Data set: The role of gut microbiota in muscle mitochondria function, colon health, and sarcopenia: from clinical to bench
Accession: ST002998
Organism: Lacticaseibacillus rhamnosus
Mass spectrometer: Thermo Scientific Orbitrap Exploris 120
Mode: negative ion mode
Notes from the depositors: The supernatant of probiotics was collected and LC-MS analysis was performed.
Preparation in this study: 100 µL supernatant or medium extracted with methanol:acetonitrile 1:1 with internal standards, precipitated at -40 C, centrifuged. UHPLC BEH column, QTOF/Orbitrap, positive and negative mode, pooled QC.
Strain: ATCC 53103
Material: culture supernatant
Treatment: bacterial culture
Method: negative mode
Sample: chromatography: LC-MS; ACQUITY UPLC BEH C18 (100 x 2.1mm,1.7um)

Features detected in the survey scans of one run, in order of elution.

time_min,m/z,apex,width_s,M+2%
4.26,469.7,2.8e5,3,-
4.26,642.3,2.8e5,3,22
4.26,329.0,2.7e5,4,-
4.26,335.1,2.5e5,3,-
4.26,503.7,2.5e5,3,-
4.26,718.3,2.3e5,4,-
4.26,1008.4,2.0e5,3,-
4.26,184.1,1.7e5,5,-
4.26,404.2,1.3e5,5,-
4.26,386.1,1.0e5,4,-
4.26,426.1,1.0e5,5,-
4.26,775.3,8.9e4,3,-
4.26,649.3,8.0e4,5,-
4.26,412.2,7.4e4,3,-
4.26,722.3,6.4e4,5,-
4.26,674.3,5.8e4,9,-
4.26,816.4,5.0e4,5,-
4.26,560.8,4.6e4,5,-
4.26,149.0,4.4e4,3,-
4.26,136.0,4.1e4,4,-
4.27,129.0,1.5e6,3,-
4.27,352.1,1.1e6,5,-
4.27,85.0,7.5e5,3,-
4.27,474.2,6.3e5,3,-
4.27,244.0,5.7e5,4,-
4.27,291.1,5.7e5,4,-
4.27,302.1,5.6e5,3,-
4.27,218.0,5.4e5,3,-
4.27,182.0,4.8e5,3,-
4.27,347.1,4.3e5,3,-
4.27,453.1,2.6e5,3,-
4.27,168.0,2.4e5,3,-
4.27,493.3,1.8e5,3,-
4.27,198.0,1.7e5,4,-
4.27,598.3,1.7e5,3,-
4.27,226.0,1.5e5,3,-
4.27,652.1,1.4e5,5,-
4.27,238.0,1.3e5,3,-
4.27,695.8,1.3e5,3,-
4.27,584.2,1.3e5,4,-
